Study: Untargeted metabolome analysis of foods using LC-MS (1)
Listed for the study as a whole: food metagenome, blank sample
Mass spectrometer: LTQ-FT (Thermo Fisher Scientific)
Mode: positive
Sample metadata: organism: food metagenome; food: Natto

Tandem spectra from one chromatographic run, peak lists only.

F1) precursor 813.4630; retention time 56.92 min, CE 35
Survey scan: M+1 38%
796.251 4495 | 795.276 5894 | 794.398 3145 | 757.009 4778 | 752.117 4592 | 681.456 9678 | 664.452 2751 | 648.306 5376 | 630.266 2876 | 625.460 8916 | 617.429 3904 | 615.332 7568 | 611.282 4065 | 597.593 10000 | 596.215 5483 | 536.989 3091 | 457.238 6753 | 439.375 4282

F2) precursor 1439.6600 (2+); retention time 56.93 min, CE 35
1997.891 760 | 1993.475 10000 | 1989.139 2296 | 1985.476 4019 | 1980.305 1163 | 1978.241 909 | 1974.536 2515 | 1973.525 878 | 1965.585 898 | 1959.674 1111 | 1956.040 1085 | 1953.926 3000 | 1953.176 6777 | 1948.233 1840 | 1914.336 4465 | 1910.315 1486 | 1854.225 1245 | 1827.997 760

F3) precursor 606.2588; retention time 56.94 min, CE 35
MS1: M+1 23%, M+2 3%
588.161 3162 | 587.530 260 | 570.127 278 | 475.036 10000 | 457.305 224 | 447.111 1875 | 433.169 707 | 318.314 306 | 302.173 579

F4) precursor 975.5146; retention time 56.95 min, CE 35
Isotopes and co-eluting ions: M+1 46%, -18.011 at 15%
957.417 1782 | 885.186 1284 | 869.417 1056 | 859.467 1015 | 844.519 10000 | 843.630 2219 | 826.506 2366 | 825.638 1144 | 816.242 1229 | 793.073 1212 | 745.387 1076 | 731.396 5688 | 703.327 1305 | 688.294 1421 | 615.284 2419 | 572.404 1037 | 439.318 1912 | 360.079 1393

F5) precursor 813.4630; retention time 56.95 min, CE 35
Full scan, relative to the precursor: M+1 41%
795.252 608 | 794.534 605 | 790.984 396 | 781.426 947 | 682.474 380 | 632.930 2791 | 615.281 10000 | 597.336 7983 | 579.427 3799 | 568.245 429 | 457.286 9033 | 439.349 8062 | 427.509 397 | 421.357 4878 | 409.383 673 | 381.411 1160 | 287.314 326 | 244.807 477

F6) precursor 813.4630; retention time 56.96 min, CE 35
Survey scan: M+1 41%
796.437 1832 | 718.390 1270 | 699.405 1091 | 683.148 3027 | 665.210 1271 | 634.065 1215 | 632.952 3408 | 616.221 6064 | 615.315 7671 | 598.172 2443 | 597.313 3789 | 579.372 1059 | 552.309 1987 | 458.310 5283 | 457.261 10000 | 440.357 4412 | 439.248 4402 | 421.331 5776

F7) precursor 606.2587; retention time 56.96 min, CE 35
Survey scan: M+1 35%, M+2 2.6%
588.133 3364 | 570.216 496 | 475.046 10000 | 457.283 233 | 447.076 2031 | 433.263 785 | 318.195 324 | 302.201 414

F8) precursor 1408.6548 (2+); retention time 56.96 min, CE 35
1999.938 4412 | 1998.923 1025 | 1998.042 7983 | 1995.791 2251 | 1994.601 6143 | 1985.522 1915 | 1982.895 714 | 1981.684 994 | 1977.862 1736 | 1973.716 932 | 1969.656 489 | 1959.006 612 | 1948.654 10000 | 1928.849 912 | 1924.013 481 | 1875.029 532 | 1850.640 866 | 1847.661 712

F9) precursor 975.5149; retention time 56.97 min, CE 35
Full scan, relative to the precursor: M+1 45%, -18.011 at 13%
957.555 3345 | 956.931 1655 | 931.805 2986 | 909.589 1848 | 883.803 1296 | 872.344 1702 | 844.674 10000 | 844.022 6187 | 839.325 2734 | 826.585 1875 | 816.367 3542 | 773.567 2375 | 745.397 2349 | 731.339 3491 | 727.510 1301 | 716.588 3054 | 639.689 1212 | 444.178 1945

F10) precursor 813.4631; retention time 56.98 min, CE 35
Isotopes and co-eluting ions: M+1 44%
797.359 7358 | 796.389 7104 | 743.134 6445 | 714.569 4202 | 699.070 5273 | 683.470 4126 | 665.263 4497 | 654.648 3547 | 622.568 5674 | 616.583 4919 | 584.422 5693 | 583.656 4397 | 576.999 5659 | 567.601 3547 | 510.489 4451 | 458.489 4988 | 457.270 7065 | 439.396 10000

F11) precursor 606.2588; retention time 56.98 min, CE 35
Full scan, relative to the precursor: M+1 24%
588.156 3923 | 570.233 325 | 475.055 10000 | 447.046 1949 | 433.275 713 | 318.301 375 | 302.180 295

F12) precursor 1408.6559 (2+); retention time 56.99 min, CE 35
1999.705 1721 | 1998.983 4460 | 1996.953 2512 | 1995.711 7246 | 1985.184 1555 | 1981.200 883 | 1976.913 2944 | 1976.135 2001 | 1964.708 1418 | 1941.747 1322 | 1940.751 1713 | 1935.851 10000 | 1930.948 1779 | 1926.267 1219 | 1912.517 2025 | 1899.587 1021 | 1848.800 883 | 1804.644 1350

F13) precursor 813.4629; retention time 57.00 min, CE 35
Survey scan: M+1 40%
802.808 2090 | 770.147 1942 | 695.239 1919 | 683.473 5938 | 682.481 2343 | 665.492 4871 | 625.381 1991 | 616.397 10000 | 615.260 6001 | 598.529 6157 | 597.431 5444 | 586.242 2632 | 458.347 8887 | 457.399 8828 | 440.253 4480 | 439.370 4910 | 422.394 4565 | 421.414 3687

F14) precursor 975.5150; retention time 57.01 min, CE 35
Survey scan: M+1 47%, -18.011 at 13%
944.229 1490 | 871.454 1459 | 845.561 3225 | 844.646 10000 | 817.732 3296 | 816.163 1522 | 813.110 2026 | 801.122 1678 | 742.423 1515 | 732.538 2294 | 731.572 1885 | 720.324 1570 | 616.340 1741 | 615.336 4207 | 597.577 1996 | 457.304 5933 | 439.366 1846 | 377.355 1685

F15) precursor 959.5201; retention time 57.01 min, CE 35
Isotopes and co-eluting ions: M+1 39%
942.102 6328 | 930.474 2852 | 912.175 10000 | 895.184 2003 | 883.755 7534 | 871.156 3308 | 870.280 3286 | 845.139 7417 | 843.460 3860 | 828.431 2219 | 812.866 3726 | 788.941 6938 | 777.162 2158 | 716.738 2009 | 709.250 6807 | 680.480 2426 | 665.181 2412 | 664.566 4307

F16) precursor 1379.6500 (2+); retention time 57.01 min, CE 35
1998.520 610 | 1989.672 586 | 1987.810 1504 | 1984.569 1076 | 1983.758 2396 | 1980.759 1619 | 1977.907 1321 | 1974.865 303 | 1970.466 1594 | 1969.673 2603 | 1960.732 858 | 1949.366 1437 | 1939.852 3186 | 1926.451 888 | 1917.729 497 | 1914.447 10000 | 1837.028 703 | 1828.934 318

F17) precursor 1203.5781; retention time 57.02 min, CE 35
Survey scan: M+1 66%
1186.079 7217 | 1184.440 10000 | 1177.300 4016 | 1143.024 6387 | 1134.367 5259 | 1086.391 5645 | 1072.935 7163 | 1057.633 8115 | 1055.863 4385 | 1054.303 4917 | 1045.581 5747 | 1034.455 8320 | 1002.724 7559 | 981.608 6821 | 911.162 4756 | 843.526 6802 | 733.521 5029 | 673.570 4727

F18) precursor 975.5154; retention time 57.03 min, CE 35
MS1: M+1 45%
958.693 4470 | 932.094 2032 | 916.047 1875 | 900.647 1494 | 896.536 2781 | 892.968 1315 | 854.033 1488 | 852.083 2634 | 845.356 10000 | 844.512 4045 | 827.513 2212 | 817.621 1423 | 811.240 1444 | 759.162 2585 | 732.371 2139 | 683.864 1388 | 580.546 1226 | 302.032 1245

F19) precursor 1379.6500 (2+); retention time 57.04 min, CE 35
1995.491 2024 | 1991.967 2908 | 1986.649 383 | 1978.608 462 | 1972.478 6172 | 1965.414 578 | 1962.376 536 | 1960.214 530 | 1953.183 923 | 1952.328 10000 | 1949.587 362 | 1943.589 1025 | 1939.704 1392 | 1928.368 793 | 1927.230 737 | 1924.314 348 | 1894.166 338 | 1889.618 526

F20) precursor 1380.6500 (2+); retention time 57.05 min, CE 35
1997.773 10000 | 1995.960 814 | 1993.600 6235 | 1978.533 7905 | 1975.335 1755 | 1970.840 4556 | 1959.317 3647 | 1957.768 582 | 1956.327 2578 | 1955.525 1354 | 1949.473 809 | 1941.553 1508 | 1931.701 1002 | 1929.566 8472 | 1889.941 3347 | 1883.463 950 | 1812.569 634 | 1794.867 5430

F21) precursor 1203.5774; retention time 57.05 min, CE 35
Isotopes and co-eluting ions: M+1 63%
1187.219 7881 | 1186.383 2898 | 1082.801 8564 | 1072.649 7861 | 1029.763 2944 | 1011.179 4377 | 997.335 4937 | 957.784 3894 | 914.458 1740 | 911.887 3208 | 785.424 2600 | 751.704 1460 | 732.250 1888 | 710.758 1748 | 695.376 10000 | 643.340 3755 | 633.349 6602 | 526.229 4795

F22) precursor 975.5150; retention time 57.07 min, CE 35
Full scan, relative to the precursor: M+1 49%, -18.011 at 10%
958.262 10000 | 953.595 3174 | 951.656 4878 | 903.822 2242 | 856.668 3271 | 844.454 7891 | 838.765 2671 | 817.285 2302 | 816.335 2407 | 811.478 2524 | 770.630 3079 | 732.476 1973 | 731.358 7422 | 655.001 2020 | 650.588 5254 | 633.125 3806 | 615.232 3726 | 597.524 2837

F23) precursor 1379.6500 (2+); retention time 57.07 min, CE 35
1995.004 3604 | 1993.438 6445 | 1990.891 1866 | 1986.194 4531 | 1984.439 2272 | 1968.959 2198 | 1956.152 10000 | 1952.667 7124 | 1939.247 1534 | 1930.219 1588 | 1929.008 2043 | 1922.068 2189 | 1919.479 2803 | 1913.974 1693 | 1894.007 4480 | 1890.076 4927 | 1840.583 4436 | 1764.597 7983

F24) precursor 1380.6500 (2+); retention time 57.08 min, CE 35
1995.403 10000 | 1993.601 994 | 1989.057 903 | 1988.165 4026 | 1984.990 1583 | 1982.721 1830 | 1981.417 1047 | 1963.222 1285 | 1961.074 479 | 1960.418 1464 | 1951.120 1091 | 1932.248 1321 | 1921.013 584 | 1909.290 442 | 1902.911 396 | 1894.138 1431 | 1873.110 518 | 1872.336 429

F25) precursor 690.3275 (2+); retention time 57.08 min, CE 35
969.676 5742 | 910.777 5083 | 888.538 4705 | 843.923 4060 | 819.809 4404 | 727.889 3652 | 710.076 5396 | 680.842 7856 | 671.323 3955 | 658.771 3577 | 649.823 6406 | 624.889 8345 | 612.841 7334 | 592.065 10000 | 566.170 3960 | 559.076 7349 | 558.069 6450 | 543.757 7100

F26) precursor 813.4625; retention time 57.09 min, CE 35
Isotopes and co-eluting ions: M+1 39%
796.715 1287 | 702.215 1550 | 700.373 1726 | 699.420 1769 | 684.422 3936 | 683.489 10000 | 665.485 1289 | 650.271 2561 | 617.179 2124 | 597.302 1414 | 587.645 1549 | 586.680 2106 | 570.412 2488 | 537.013 2296 | 459.372 1295 | 458.210 1797 | 441.344 1672 | 439.405 2905

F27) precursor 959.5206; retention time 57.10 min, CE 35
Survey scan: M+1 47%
942.636 2529 | 941.660 5645 | 912.239 2944 | 893.891 3240 | 870.602 3921 | 846.403 10000 | 828.590 9922 | 787.552 2605 | 741.537 3701 | 732.709 2705 | 729.558 2781 | 719.418 2600 | 699.194 2350 | 695.306 3774 | 681.292 2474 | 634.317 2408 | 597.387 2510 | 391.171 3281

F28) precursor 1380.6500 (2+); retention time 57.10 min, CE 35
1996.797 1959 | 1995.256 3320 | 1992.351 2683 | 1989.358 7466 | 1987.463 1632 | 1985.883 3127 | 1981.308 3550 | 1972.629 1720 | 1971.186 857 | 1967.990 724 | 1958.808 3398 | 1945.983 1566 | 1926.510 717 | 1923.049 895 | 1896.376 1791 | 1885.186 10000 | 1814.809 1481 | 1119.708 689

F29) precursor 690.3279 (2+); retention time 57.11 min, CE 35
1044.790 3999 | 976.656 3843 | 929.013 4888 | 824.056 5054 | 821.680 3713 | 792.339 3450 | 679.843 3450 | 672.516 5142 | 671.711 10000 | 652.629 8335 | 630.697 4480 | 627.929 9678 | 623.733 4043 | 572.958 4824 | 557.970 4910 | 542.686 6162 | 510.331 4192 | 391.126 4204

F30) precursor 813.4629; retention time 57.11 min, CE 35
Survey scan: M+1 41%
797.561 2057 | 796.539 2666 | 699.409 2769 | 684.346 4434 | 683.412 10000 | 650.426 4768 | 633.458 1746 | 616.413 1980 | 599.508 1708 | 597.831 1898 | 586.446 1802 | 570.341 2400 | 537.180 2556 | 458.191 3472 | 457.221 2874 | 441.213 2866 | 440.142 4504 | 422.375 2385

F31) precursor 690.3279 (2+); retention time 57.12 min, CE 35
1235.032 4414 | 872.039 5908 | 831.725 4048 | 819.943 4197 | 786.249 10000 | 740.289 3833 | 681.542 5005 | 672.129 7490 | 659.897 3757 | 649.494 3962 | 637.697 3940 | 601.580 3496 | 559.208 7266 | 532.491 3330 | 518.477 3391 | 486.272 3408 | 447.333 5674 | 413.231 3374

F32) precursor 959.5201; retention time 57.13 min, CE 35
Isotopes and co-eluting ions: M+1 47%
940.629 4873 | 930.710 3674 | 893.335 7817 | 879.669 8599 | 870.479 4043 | 867.698 5293 | 827.543 4851 | 813.215 7168 | 797.533 6528 | 793.635 6538 | 729.031 6650 | 704.897 7563 | 697.403 7012 | 680.766 3850 | 641.196 7236 | 632.876 10000 | 615.319 4719 | 552.442 7173

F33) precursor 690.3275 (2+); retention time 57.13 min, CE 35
1013.702 4321 | 970.875 6606 | 911.058 7046 | 907.280 4629 | 905.493 5796 | 847.315 6445 | 811.320 7827 | 806.175 9033 | 685.473 4773 | 672.318 7549 | 590.470 10000 | 582.509 5352 | 571.593 9355 | 558.347 4910 | 499.845 4402 | 482.463 6631 | 427.394 4417 | 426.254 4314

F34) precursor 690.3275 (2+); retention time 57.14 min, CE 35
1182.959 5649 | 886.410 5068 | 748.796 6953 | 673.401 10000 | 672.280 5312 | 662.307 5786 | 654.612 5361 | 644.407 5171 | 629.996 8271 | 577.561 8687 | 543.318 8789 | 539.453 6074 | 514.951 5420 | 490.495 8877 | 475.220 5190 | 445.237 6382 | 438.366 5972 | 198.178 7339

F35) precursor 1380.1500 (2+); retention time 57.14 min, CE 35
1999.394 1672 | 1998.091 3069 | 1994.498 1018 | 1992.541 10000 | 1989.317 1710 | 1983.423 2585 | 1972.756 1387 | 1958.338 2251 | 1953.916 7622 | 1951.521 1593 | 1948.995 5415 | 1944.686 942 | 1927.958 939 | 1922.390 1227 | 1917.038 1035 | 1914.305 1162 | 1883.657 3328 | 1844.684 3484

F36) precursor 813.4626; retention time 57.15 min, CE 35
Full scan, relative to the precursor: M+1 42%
796.488 3953 | 785.357 2262 | 779.333 3469 | 769.256 2054 | 698.653 2330 | 684.492 8623 | 683.483 10000 | 666.508 1583 | 650.088 9443 | 611.687 2903 | 569.862 3538 | 536.272 1832 | 467.447 1777 | 458.323 3008 | 439.456 4397 | 422.456 2128 | 385.962 1893 | 368.175 1729

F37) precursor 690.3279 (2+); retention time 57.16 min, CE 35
958.934 3643 | 953.063 6455 | 849.315 6689 | 839.259 6523 | 831.020 5303 | 796.452 4875 | 794.868 4888 | 776.231 4871 | 678.200 4688 | 673.288 4409 | 672.355 8740 | 666.697 6841 | 653.905 10000 | 628.035 3972 | 627.183 4836 | 625.891 4319 | 571.345 4385 | 543.248 4546

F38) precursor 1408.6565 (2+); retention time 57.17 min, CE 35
1998.934 2063 | 1994.775 8555 | 1994.089 10000 | 1990.009 1074 | 1988.127 2052 | 1985.396 545 | 1968.960 1439 | 1966.839 6401 | 1962.264 1388 | 1954.257 624 | 1950.861 1844 | 1948.440 509 | 1946.173 5605 | 1940.724 2299 | 1926.505 1481 | 1886.133 1122 | 1876.740 1670 | 1858.600 667

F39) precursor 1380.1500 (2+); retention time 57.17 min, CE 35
1992.178 1462 | 1991.254 910 | 1980.328 1547 | 1972.901 738 | 1971.253 883 | 1967.512 2903 | 1965.744 1030 | 1965.026 10000 | 1960.071 1116 | 1959.197 1921 | 1948.432 559 | 1931.062 991 | 1917.434 1635 | 1915.039 2812 | 1911.965 693 | 1909.048 690 | 1870.695 1182 | 1715.120 721

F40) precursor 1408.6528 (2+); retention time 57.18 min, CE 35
1999.768 10000 | 1996.328 4255 | 1990.255 1980 | 1985.181 9409 | 1979.605 5532 | 1972.733 2211 | 1972.072 7183 | 1967.177 6621 | 1960.174 3481 | 1956.093 7202 | 1952.485 2021 | 1951.776 4756 | 1950.430 8794 | 1941.110 8940 | 1932.516 4683 | 1905.908 6709 | 1841.170 2869 | 1806.179 1776

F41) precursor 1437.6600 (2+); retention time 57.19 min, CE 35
1997.977 2141 | 1996.747 3562 | 1993.018 9062 | 1988.105 10000 | 1987.211 7104 | 1983.706 4949 | 1975.200 2729 | 1972.735 5562 | 1969.669 6694 | 1965.869 9922 | 1954.260 1804 | 1953.419 1948 | 1942.281 3931 | 1918.862 6436 | 1915.267 6934 | 1912.963 2883 | 1910.222 2428 | 1871.833 3931

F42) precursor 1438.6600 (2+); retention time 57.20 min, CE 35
1999.104 2405 | 1997.806 6616 | 1996.800 6270 | 1993.727 3347 | 1991.995 7656 | 1988.919 1848 | 1985.370 1992 | 1983.473 3508 | 1977.602 2764 | 1973.742 3535 | 1966.423 3030 | 1963.650 4111 | 1957.875 3599 | 1955.490 3838 | 1930.057 10000 | 1910.378 2218 | 1856.349 5630 | 1828.699 7373

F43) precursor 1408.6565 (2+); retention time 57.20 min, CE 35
1998.506 211 | 1996.930 760 | 1995.414 448 | 1992.239 10000 | 1982.967 1077 | 1944.768 683 | 1934.693 703 | 1932.450 299 | 1931.397 764 | 1926.196 261 | 1890.858 312 | 1881.520 203 | 1875.025 1168 | 1871.889 261 | 1838.999 208 | 1820.580 1302

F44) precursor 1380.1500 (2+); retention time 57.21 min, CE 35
1998.462 668 | 1997.202 1837 | 1995.997 1796 | 1992.747 10000 | 1990.068 765 | 1988.665 1420 | 1985.369 405 | 1967.253 437 | 1963.391 1633 | 1961.587 344 | 1947.969 641 | 1947.086 1918 | 1908.647 2610 | 1893.298 443 | 1886.061 1549 | 1883.345 677 | 1870.232 986 | 1738.072 473

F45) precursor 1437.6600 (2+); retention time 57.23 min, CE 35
1990.956 887 | 1990.103 10000 | 1987.045 1177 | 1979.532 1681 | 1978.023 988 | 1972.721 1697 | 1969.151 2026 | 1967.126 6733 | 1959.255 1676 | 1955.263 1154 | 1950.513 811 | 1945.954 978 | 1944.207 6440 | 1941.329 2537 | 1927.636 994 | 1921.033 2037 | 1899.387 1790 | 1834.681 5005

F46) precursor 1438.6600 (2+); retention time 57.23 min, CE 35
1999.699 1146 | 1996.282 1367 | 1995.615 2151 | 1989.611 6040 | 1987.257 3335 | 1984.501 1198 | 1982.262 1097 | 1974.683 5288 | 1954.301 1602 | 1948.780 1345 | 1947.023 3323 | 1939.373 2181 | 1938.589 10000 | 1927.897 1658 | 1926.580 2944 | 1901.515 3821 | 1873.923 1665 | 1871.937 1218

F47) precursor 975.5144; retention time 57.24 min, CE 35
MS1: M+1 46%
959.496 2130 | 933.618 1110 | 846.481 2344 | 845.620 1724 | 844.606 1205 | 827.357 1132 | 814.177 5059 | 683.238 1060 | 651.841 1687 | 634.052 4412 | 633.067 2312 | 616.463 10000 | 615.494 4082 | 598.508 1703 | 458.460 3823 | 457.360 1951 | 440.365 4514 | 439.301 1915

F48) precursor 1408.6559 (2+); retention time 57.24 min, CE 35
1999.458 829 | 1998.840 1011 | 1996.177 2920 | 1994.719 10000 | 1989.760 8159 | 1982.274 2441 | 1980.227 2876 | 1958.709 4253 | 1956.259 3020 | 1955.163 2859 | 1952.281 4492 | 1941.886 2096 | 1930.223 4897 | 1923.452 9341 | 1903.449 3176 | 1892.163 1963 | 1876.850 2900 | 1865.724 3132

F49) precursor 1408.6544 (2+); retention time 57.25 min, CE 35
1998.090 1688 | 1995.860 2610 | 1994.397 742 | 1987.998 5166 | 1980.508 2015 | 1978.207 1245 | 1975.188 2703 | 1964.469 10000 | 1963.345 904 | 1952.164 1055 | 1949.903 3533 | 1946.983 5146 | 1936.193 2244 | 1922.172 2610 | 1919.622 1261 | 1905.677 2732 | 1864.895 1678 | 1777.183 912

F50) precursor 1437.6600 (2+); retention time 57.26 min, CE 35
1999.363 1191 | 1996.837 1013 | 1995.304 815 | 1992.190 7617 | 1990.422 2629 | 1987.027 2144 | 1986.209 1355 | 1983.424 4504 | 1981.778 10000 | 1979.291 9683 | 1977.341 6377 | 1976.598 9795 | 1967.395 1028 | 1965.447 3140 | 1963.249 3535 | 1962.324 753 | 1902.731 3403 | 1897.351 2264

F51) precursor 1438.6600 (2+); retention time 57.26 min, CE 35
1996.916 6455 | 1995.659 598 | 1994.500 2710 | 1991.832 10000 | 1988.195 534 | 1982.716 622 | 1973.252 326 | 1958.660 700 | 1949.870 623 | 1937.178 641 | 1933.089 310 | 1930.256 1437 | 1928.255 299 | 1924.692 315 | 1922.741 3206 | 1917.575 783 | 1879.273 767 | 1831.346 1255

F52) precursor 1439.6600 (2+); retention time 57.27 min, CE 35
1997.979 1655 | 1996.571 3628 | 1993.442 904 | 1984.498 2079 | 1982.005 655 | 1980.798 814 | 1978.272 989 | 1974.214 1835 | 1965.928 4819 | 1962.047 2703 | 1957.378 10000 | 1952.473 1533 | 1942.928 1061 | 1932.437 735 | 1925.294 1389 | 1914.552 630 | 1909.777 1802 | 1894.728 1090

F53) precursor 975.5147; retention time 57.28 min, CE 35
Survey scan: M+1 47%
958.729 3140 | 954.521 3669 | 919.798 7856 | 906.537 8003 | 902.384 4465 | 901.526 4736 | 897.366 3525 | 895.770 5352 | 891.918 3264 | 846.701 10000 | 845.373 4617 | 841.039 6816 | 775.937 4016 | 746.927 3538 | 714.459 3167 | 683.743 5244 | 633.536 5718 | 459.108 4031

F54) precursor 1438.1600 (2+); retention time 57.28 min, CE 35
1998.292 10000 | 1993.609 1002 | 1988.938 523 | 1988.127 503 | 1985.859 751 | 1981.891 891 | 1980.479 829 | 1970.071 4727 | 1967.697 641 | 1964.164 1083 | 1950.719 2700 | 1949.023 797 | 1938.802 750 | 1928.492 401 | 1904.996 705 | 1900.503 400 | 1879.162 663 | 1788.993 1304

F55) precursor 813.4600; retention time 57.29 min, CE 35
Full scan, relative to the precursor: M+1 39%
794.798 2544 | 769.486 7412 | 752.905 2454 | 699.667 5981 | 682.539 6069 | 681.334 5747 | 632.869 3914 | 619.746 2722 | 616.554 2522 | 615.418 9980 | 611.518 3601 | 597.625 4888 | 587.242 2705 | 584.578 2507 | 568.381 3713 | 490.390 3374 | 457.212 10000 | 409.476 6235

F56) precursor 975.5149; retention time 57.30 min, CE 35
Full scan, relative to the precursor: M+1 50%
960.078 4858 | 958.373 6377 | 915.219 4624 | 865.037 5322 | 862.753 4722 | 860.413 4348 | 846.703 9653 | 845.538 7026 | 837.292 8735 | 828.457 6362 | 818.096 5273 | 814.486 9326 | 797.874 4692 | 793.746 4099 | 758.176 4399 | 696.552 10000 | 653.972 4082 | 650.306 4421

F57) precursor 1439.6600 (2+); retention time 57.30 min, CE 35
1999.825 1212 | 1989.182 1132 | 1987.936 1925 | 1986.661 10000 | 1981.274 2008 | 1971.523 2081 | 1970.668 5596 | 1960.818 1057 | 1959.272 2488 | 1958.150 5190 | 1956.272 2083 | 1953.109 2585 | 1945.503 2898 | 1939.448 1588 | 1934.332 2529 | 1878.452 948 | 1860.033 1399 | 1835.632 980

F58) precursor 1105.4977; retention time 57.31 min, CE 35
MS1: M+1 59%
1087.507 10000 | 1059.684 1012 | 992.338 929 | 974.787 1011 | 974.044 5840 | 956.425 6782 | 946.489 1654 | 930.664 2290 | 930.059 6108 | 928.575 1194 | 912.526 1082 | 911.223 904 | 902.454 3652 | 897.140 1030 | 885.361 1092 | 816.298 1238 | 770.294 1234 | 687.237 1116

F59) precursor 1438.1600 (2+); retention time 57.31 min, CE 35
1998.352 495 | 1995.534 4902 | 1989.995 635 | 1989.183 7539 | 1987.931 823 | 1985.126 3298 | 1981.167 806 | 1978.040 519 | 1973.550 836 | 1972.067 1466 | 1965.354 4675 | 1957.461 2524 | 1952.691 2507 | 1936.683 838 | 1934.019 10000 | 1913.353 971 | 1860.085 1771 | 1759.603 557

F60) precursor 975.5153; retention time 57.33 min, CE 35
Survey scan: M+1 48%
966.620 2178 | 956.597 2900 | 945.569 4421 | 943.327 3252 | 843.438 10000 | 798.569 1858 | 792.889 1808 | 768.096 3193 | 730.332 1808 | 703.935 2150 | 632.929 4622 | 615.144 3860 | 597.376 5078 | 586.633 2462 | 551.362 3101 | 457.096 3098 | 439.453 6636 | 421.239 1909
